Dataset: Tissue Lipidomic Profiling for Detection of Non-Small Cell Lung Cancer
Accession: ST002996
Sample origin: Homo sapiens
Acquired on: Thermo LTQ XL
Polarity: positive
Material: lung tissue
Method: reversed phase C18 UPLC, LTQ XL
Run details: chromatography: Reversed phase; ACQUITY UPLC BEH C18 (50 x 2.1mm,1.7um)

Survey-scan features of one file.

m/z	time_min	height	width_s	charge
813.7229	15.31	4.0e4	21	-
816.7364	15.31	3.9e4	16	-
885.6707	15.31	3.6e4	13	1
815.7740	15.31	1.9e4	13	1
820.7285	15.31	1.2e4	13	-
816.7770	15.31	9.9e3	11	1
827.6817	15.31	9.7e3	16	-
810.6932	15.31	9.0e3	11	-
802.6453	15.40	2.4e4	8	1
367.3400	15.44	4.0e4	11	-
834.6854	15.44	1.5e4	11	-
828.6534	15.44	6.7e3	16	1
369.3546	15.44	4.3e3	11	-
624.6352	15.49	3.4e4	11	1
663.5769	15.49	1.6e4	11	1
846.6429	15.49	8.9e3	22	-
906.7344	15.49	4.4e3	16	1
668.6617	15.53	4.7e4	11	-
880.7237	15.53	3.9e4	13	1
618.6255	15.53	3.7e4	11	-
819.7290	15.53	1.9e4	11	-
856.7191	15.53	9.3e3	19	1
856.7367	15.53	5.7e3	19	1
846.3010	15.58	4.9e4	11	1
847.3007	15.58	2.8e4	8	1
647.5641	15.58	2.3e4	11	-
813.6879	15.58	1.4e4	37	1
804.6906	15.58	1.3e4	8	1
607.5708	15.58	1.0e4	11	-
881.7413	15.58	7.6e3	13	1
786.6413	15.58	5.5e3	11	-
694.6374	15.58	5.3e3	11	-
668.6220	15.58	5.0e3	11	-
652.6660	15.58	4.7e3	16	-
103.1122	15.62	6.3e4	16	-
608.6406	15.62	5.9e4	8	-
383.3343	15.62	1.8e4	11	-
880.7390	15.62	6.0e3	19	-
762.6642	15.67	9.3e3	8	1
872.7314	15.67	7.3e3	13	1
